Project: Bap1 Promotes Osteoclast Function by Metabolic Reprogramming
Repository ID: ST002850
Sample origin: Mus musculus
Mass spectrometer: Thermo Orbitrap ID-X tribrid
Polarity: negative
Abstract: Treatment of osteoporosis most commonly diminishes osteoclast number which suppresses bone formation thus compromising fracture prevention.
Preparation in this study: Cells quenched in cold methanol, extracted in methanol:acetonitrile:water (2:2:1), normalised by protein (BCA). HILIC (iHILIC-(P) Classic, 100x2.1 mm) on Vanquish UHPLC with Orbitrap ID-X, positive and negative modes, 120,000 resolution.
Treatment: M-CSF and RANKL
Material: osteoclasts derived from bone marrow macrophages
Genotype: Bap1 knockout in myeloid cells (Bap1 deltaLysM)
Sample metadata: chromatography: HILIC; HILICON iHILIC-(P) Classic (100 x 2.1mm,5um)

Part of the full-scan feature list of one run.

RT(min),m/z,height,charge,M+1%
3.26,128.035,2.6e5,-,-
3.26,208.935,6.2e4,-,-
3.26,293.176,4.8e4,-,-
3.29,94.981,4.5e5,-,-
3.29,134.895,2.9e5,-,-
3.32,94.981,4.4e5,-,-
3.32,164.072,4.4e5,1,9
3.32,112.985,9.1e4,-,-
3.32,136.892,8.7e4,-,-
3.35,130.957,4.9e4,-,-
3.35,151.026,4.8e4,1,6
3.41,128.035,2.4e5,-,-
3.41,208.935,8.6e4,-,-
3.41,136.892,7.6e4,-,-
3.44,91.022,5.9e4,-,-
3.47,128.035,1.7e5,-,-
3.50,94.981,4.2e5,-,-
3.53,225.024,7.2e4,-,-
3.56,98.967,1.1e5,-,-
3.59,136.892,5.9e4,-,-
3.62,96.970,3.4e5,-,-
3.65,152.048,1.8e5,1,5
3.65,402.270,7.0e4,1,18
3.68,146.046,4.8e4,-,-
3.74,94.981,3.5e5,-,-
3.74,155.002,5.0e4,-,-
3.77,267.074,5.1e6,1,11
3.77,303.050,1.4e6,1,10
3.77,255.233,1.8e5,-,-
3.77,98.967,1.6e5,-,-
3.77,112.986,1.1e5,-,-
3.77,571.131,7.7e4,1,18
3.77,268.071,6.2e4,1,6
3.77,135.031,6.0e4,-,-
3.80,130.087,7.6e5,1,6
3.80,96.970,4.0e5,-,-
3.82,374.238,1.5e5,1,18
3.85,96.970,3.7e5,-,-
3.85,94.981,3.0e5,-,-
3.85,307.112,2.7e5,1,14
3.91,96.970,4.0e5,-,-
3.91,112.986,1.1e5,-,-
4.00,166.064,8.3e4,1,5
4.03,130.087,4.4e5,-,-
4.03,94.981,2.7e5,-,-
4.03,98.967,1.6e5,1,2
4.03,112.986,1.2e5,-,-
4.03,128.035,9.4e4,-,-
4.09,130.087,6.4e5,-,-
4.09,256.059,3.3e5,1,6
4.09,94.981,2.7e5,-,-
4.09,92.928,6.2e4,-,-
4.24,96.970,3.4e5,-,-
4.24,94.981,1.9e5,-,-
4.30,94.981,1.9e5,-,-
4.30,112.986,1.3e5,-,-
4.37,96.970,3.5e5,-,-
4.43,98.967,1.4e5,-,-
4.49,96.970,3.9e5,-,-
4.49,203.083,5.5e4,1,12
4.52,128.035,1.2e5,-,-
4.59,98.967,1.7e5,-,-
4.59,72.943,6.1e4,-,-
4.62,242.044,1.1e5,1,5
4.62,70.946,6.2e4,-,-
4.65,173.057,1.5e5,1,13
4.65,215.032,8.9e4,-,-
4.68,96.970,3.8e5,1,2
4.68,259.130,1.3e5,1,8
4.68,116.072,8.5e4,1,6
4.71,112.985,2.4e5,-,-
4.71,94.981,1.3e5,-,-
4.71,116.072,1.3e5,1,4
4.71,132.030,8.0e4,-,-
4.71,162.982,5.3e4,-,-
4.74,96.970,5.1e5,1,1
4.74,215.033,4.5e5,1,5
4.74,386.114,1.8e5,1,9
4.74,128.035,1.8e5,-,-
4.74,152.002,8.7e4,-,-
4.74,70.946,7.7e4,-,-
4.74,114.056,6.8e4,1,5
4.77,72.943,5.8e4,-,-
4.80,157.037,9.2e4,-,-
4.83,70.946,8.3e4,-,-
4.83,140.976,6.5e4,-,-
4.83,142.973,6.0e4,-,-
4.83,87.973,4.8e4,-,-
4.86,124.007,1.0e5,-,-
4.86,162.982,7.0e4,1,3
4.86,181.029,5.3e4,-,-
4.86,83.025,5.1e4,-,-
4.89,165.040,5.8e5,1,5
4.89,96.970,5.4e5,-,-
4.89,384.098,4.6e5,-,-
4.89,112.986,2.4e5,1,2
4.89,98.967,2.2e5,-,-
4.89,128.035,2.1e5,-,-
4.89,318.061,1.5e5,1,7
4.89,191.020,5.6e4,-,-
4.89,129.019,5.2e4,-,-
4.89,306.077,5.0e4,-,-
4.92,135.030,7.2e5,-,-
4.92,357.087,6.1e5,1,9
4.92,282.085,2.9e5,1,9
4.92,94.981,2.7e5,-,-
4.92,128.035,2.3e5,-,-
4.92,256.059,1.7e5,1,8
4.92,245.114,1.6e5,1,10
4.92,167.021,1.4e5,-,-
4.92,304.034,1.2e5,-,-
4.92,371.103,9.7e4,1,16
4.92,179.056,6.5e4,-,-
4.92,173.082,5.0e4,-,-
4.92,784.152,4.8e4,-,-
4.95,305.045,3.6e5,1,9
4.95,83.025,4.7e4,-,-
4.97,321.049,1.4e5,1,8
4.97,87.008,6.4e4,-,-
5.00,178.051,7.4e4,1,16
5.03,308.099,2.6e7,1,12
5.03,617.204,6.6e6,1,19
5.03,280.104,9.4e5,1,10
5.03,94.981,6.4e5,-,-
5.03,255.233,4.4e5,1,14
5.03,926.311,3.3e5,1,30
5.03,344.075,2.6e5,1,13
5.03,87.009,2.1e5,-,-
5.03,68.579,1.8e5,-,-
5.03,283.264,1.7e5,1,19
5.03,170.046,1.4e5,-,-
5.03,589.210,1.4e5,1,26
5.03,309.097,1.2e5,-,-
5.03,68.579,9.2e4,-,-
5.03,89.024,8.6e4,-,-
5.03,330.061,7.0e4,-,-
5.03,77.025,5.7e4,-,-
5.03,155.002,4.9e4,-,-
5.06,290.088,7.2e5,1,10
5.06,308.109,1.4e5,-,-
5.06,599.194,4.9e4,1,32
5.06,330.080,4.8e4,-,-
5.09,91.022,1.1e5,1,11
5.09,76.970,4.8e4,-,-
5.09,222.098,4.8e4,-,-
5.11,180.067,8.0e5,1,15
5.11,166.054,5.5e4,-,-
5.17,94.981,5.5e5,-,-
5.17,420.092,2.3e5,1,10
5.17,131.035,5.4e4,-,-
5.23,190.951,2.6e5,-,-
5.26,78.959,2.7e6,-,-
5.26,222.978,2.1e6,1,2
5.26,334.970,1.6e5,1,3
5.26,376.926,8.5e4,1,5
5.26,470.911,7.2e4,1,6
5.26,318.076,5.6e4,1,8
5.29,110.987,6.9e4,1,5
5.31,110.985,6.6e6,1,1
5.31,78.959,2.3e6,-,-
5.34,195.051,8.4e4,1,6
5.37,78.959,1.6e6,-,-
5.37,331.072,1.9e5,-,-
5.37,282.945,1.0e5,-,-
5.37,288.120,8.5e4,1,9
5.40,185.057,6.9e4,-,-
5.40,236.000,5.3e4,-,-
5.43,124.007,4.5e6,-,-
5.43,103.004,5.0e4,-,-
5.49,129.019,1.2e5,1,5
5.49,124.004,6.7e4,-,-
5.55,124.007,1.5e7,1,2
5.55,249.022,1.7e6,1,3
5.55,499.052,8.7e5,1,5
5.55,79.957,1.2e5,-,-
5.55,749.073,8.7e4,1,20
5.55,749.086,7.8e4,1,16
5.58,624.067,2.5e5,1,11
5.58,125.007,1.1e5,-,-
5.58,106.981,6.6e4,-,-
5.58,81.953,5.1e4,-,-
5.60,124.007,1.5e7,1,2
5.60,118.051,2.3e5,1,3
5.60,125.004,5.0e4,1,11
5.66,721.102,6.2e4,1,22
5.69,471.071,1.6e6,1,9
5.69,596.085,1.7e5,-,-
5.69,818.135,7.5e4,1,22
5.72,346.055,8.8e6,1,11
5.72,693.119,3.1e5,1,19
5.72,347.053,1.3e5,-,-
5.72,179.056,1.1e5,1,6
5.72,283.264,1.0e5,1,15
5.72,526.120,9.3e4,-,-
5.72,89.024,8.5e4,-,-
5.72,308.099,6.9e4,-,-
5.72,152.002,6.1e4,-,-
5.74,94.981,5.8e5,-,-
5.74,255.233,2.5e5,1,14
5.74,671.156,7.4e4,1,19
5.74,449.108,5.1e4,-,-
5.74,166.054,4.9e4,-,-
5.77,324.094,1.1e6,1,10
5.77,147.030,6.3e4,-,-
5.83,146.046,3.8e6,-,-
5.83,128.035,3.6e5,-,-
5.83,116.928,4.9e4,-,-
5.86,88.041,9.2e5,1,5
5.86,306.077,6.9e5,1,6
5.89,102.056,2.8e5,1,3
5.89,146.049,7.8e4,-,-
5.89,146.049,6.2e4,-,-
5.92,146.046,6.6e6,1,5
5.92,130.062,1.8e6,1,4
5.92,88.040,1.6e6,1,3
5.92,171.006,5.1e5,1,2
5.92,128.035,4.0e5,1,6
5.92,124.008,3.2e5,-,-
5.92,154.062,1.8e5,1,6
5.94,403.149,4.5e5,1,7
5.94,387.165,3.1e5,1,8
5.94,242.080,7.7e4,1,5
5.94,152.996,5.1e4,-,-
5.97,318.096,3.4e5,1,6
5.97,256.096,2.6e5,1,5
5.97,108.012,2.5e5,1,2
5.97,197.022,1.5e5,1,4
6.03,130.062,7.1e5,-,-
6.03,88.041,6.6e5,-,-
6.03,132.030,1.8e5,-,-
6.06,94.981,4.1e5,-,-
6.06,96.970,6.5e4,-,-
6.06,112.986,5.9e4,-,-
6.09,174.041,7.3e5,-,-
6.12,132.030,3.2e6,1,5
6.12,145.062,9.2e5,1,7
6.15,117.019,2.0e5,1,4
6.15,131.046,1.5e5,1,3
6.15,127.051,8.9e4,1,5
6.15,540.056,5.8e4,1,19
6.18,662.102,7.2e5,1,12
6.18,94.981,3.6e5,-,-
6.18,112.040,2.5e5,1,5
6.18,190.018,1.8e5,-,-
6.21,663.101,5.5e4,1,28
6.23,94.981,3.8e5,-,-
6.23,341.109,2.6e5,1,6
6.23,112.040,2.4e5,1,5
6.23,117.019,1.0e5,-,-
6.23,154.027,7.0e4,1,3
6.26,88.040,2.7e5,-,-
6.29,96.970,1.1e5,-,-
6.32,171.006,2.9e5,1,2
6.32,104.035,9.4e4,-,-
6.32,78.959,4.7e4,-,-
6.35,94.981,3.9e5,-,-
6.35,244.059,2.5e5,1,6
6.35,96.970,1.8e5,-,-
6.35,74.025,1.8e5,-,-
6.35,182.059,6.8e4,1,5
6.38,323.028,1.4e6,1,9
6.38,255.233,1.8e5,-,-
6.38,74.025,1.6e5,-,-
6.38,91.022,9.8e4,-,-
6.38,163.025,7.9e4,1,4
6.38,128.035,6.6e4,-,-
6.44,91.022,1.0e5,-,-
6.47,124.007,1.3e5,-,-
6.50,214.049,1.7e6,1,6
6.56,96.970,2.4e6,-,-
6.56,78.959,4.3e5,-,-
6.56,258.039,6.7e4,1,6
6.59,176.936,4.8e5,-,-
6.59,158.925,1.5e5,-,-
6.62,96.970,6.5e6,1,0
6.65,78.959,1.4e6,-,-
6.68,96.970,9.3e6,1,0
6.68,194.946,4.7e6,1,0
6.68,292.923,2.9e6,1,0
6.68,78.959,1.6e6,-,-
6.68,158.925,4.0e5,-,-
6.68,390.900,3.9e5,-,-
6.68,488.880,5.8e4,-,-
6.71,96.971,1.3e5,1,9
6.74,96.970,7.8e6,1,0
6.74,606.068,1.1e5,1,30
6.77,606.075,3.4e5,1,11
6.77,302.534,6.0e4,-,-
6.80,96.970,8.2e6,-,-
6.86,96.970,2.7e6,-,-
6.86,133.014,1.1e6,1,4
6.86,140.012,8.8e5,1,2
6.86,78.959,5.1e5,-,-
6.86,237.989,2.0e5,1,1
6.86,179.056,2.0e5,1,5
6.86,115.004,6.0e4,1,3
6.92,96.970,2.0e6,-,-
6.92,140.012,9.4e5,1,2
6.92,613.139,7.9e5,1,11
6.92,78.959,3.7e5,-,-
6.92,333.059,6.8e4,1,8
6.95,133.014,1.0e6,-,-
6.98,78.959,3.3e5,-,-
6.98,94.981,2.1e5,-,-
7.01,322.044,3.6e5,1,7
7.07,426.022,3.2e6,1,10
7.07,346.056,1.3e5,1,9
7.07,523.999,1.1e5,1,8
7.07,134.047,6.4e4,1,4
7.10,212.507,6.0e4,-,-
7.13,112.985,5.4e4,-,-
7.16,259.023,5.9e4,1,5
7.25,96.970,3.4e5,-,-
7.25,94.981,2.9e5,1,1
7.25,445.053,1.9e5,1,6
7.31,96.970,3.6e5,-,-
7.31,94.981,2.7e5,1,2
7.41,565.047,8.6e5,1,9
7.41,94.981,2.5e5,-,-
7.41,134.047,8.1e4,1,4
7.47,274.141,7.7e4,1,9
7.50,362.050,9.8e5,1,10
7.50,173.009,1.0e5,-,-
7.63,425.081,2.7e5,1,8
7.63,96.960,9.7e4,-,-
7.63,88.988,7.2e4,-,-
7.66,402.995,5.2e5,1,7
7.66,88.988,2.9e5,1,5
7.66,173.009,2.0e5,1,6
7.66,209.030,1.6e5,1,5
7.69,94.981,2.5e5,-,-
7.69,165.040,6.1e4,1,5
7.69,313.004,5.9e4,-,-
7.72,88.988,7.5e5,1,2
7.85,96.960,6.3e5,-,-
7.85,96.970,9.4e4,-,-
7.85,527.958,7.3e4,1,18
7.88,96.960,1.3e6,1,0
7.88,505.989,8.0e5,1,6
7.88,78.959,4.7e4,-,-
7.91,194.927,3.0e5,-,-
7.94,91.022,9.0e4,-,-
7.94,96.969,6.0e4,-,-
7.97,96.960,1.1e6,1,0
8.00,402.011,1.4e5,1,6
8.00,742.069,7.8e4,1,17
8.00,96.970,6.8e4,-,-
8.09,112.986,5.6e4,-,-
8.09,289.068,4.9e4,-,-
8.12,611.144,5.6e6,1,24
8.12,305.069,1.9e6,2,23
8.12,94.981,2.9e5,-,-
8.12,255.233,2.6e5,1,16
8.12,306.067,1.7e5,2,21
8.12,91.022,1.4e5,-,-
8.12,174.957,1.3e5,-,-
8.12,67.906,1.3e5,-,-
8.12,67.905,1.1e5,-,-
8.12,633.127,7.7e4,1,21
8.12,156.946,6.9e4,-,-
8.12,247.057,6.3e4,1,9
8.15,67.906,1.1e5,-,-
8.15,283.264,8.5e4,1,22
8.18,174.957,2.9e5,-,-
8.21,156.946,2.7e5,-,-
8.24,354.061,8.1e4,1,10
8.27,191.019,3.2e5,-,-
8.27,94.981,2.2e5,-,-
8.36,191.020,2.3e6,1,6
8.36,192.023,1.6e5,1,1
8.36,111.009,1.2e5,1,3
8.39,174.957,6.0e5,-,-
8.39,156.946,4.1e5,-,-
8.39,94.981,1.9e5,-,-
8.39,91.022,1.0e5,-,-
8.42,442.017,7.3e4,1,8
8.45,482.962,6.8e4,1,8
8.52,174.957,6.9e5,1,1
8.55,94.981,2.0e5,-,-
8.67,174.957,7.2e5,-,-
8.67,156.946,4.9e5,-,-
8.67,350.920,5.3e4,-,-
8.74,91.022,1.1e5,-,-
8.80,94.981,2.2e5,-,-
8.96,579.026,2.6e5,1,10
8.96,91.022,1.2e5,-,-
8.99,94.981,2.1e5,-,-
9.06,370.056,7.3e4,1,7
9.12,156.946,4.1e5,-,-
9.12,255.233,1.6e5,-,-
9.28,94.981,2.2e5,-,-
9.47,91.022,1.2e5,-,-
9.50,156.946,3.8e5,-,-
9.60,94.981,1.9e5,-,-
9.79,94.981,1.9e5,-,-
9.98,174.957,4.9e5,-,-
10.11,94.981,2.1e5,-,-
10.11,91.022,1.3e5,-,-
10.21,238.891,1.5e5,1,1
10.27,118.942,9.1e4,1,2
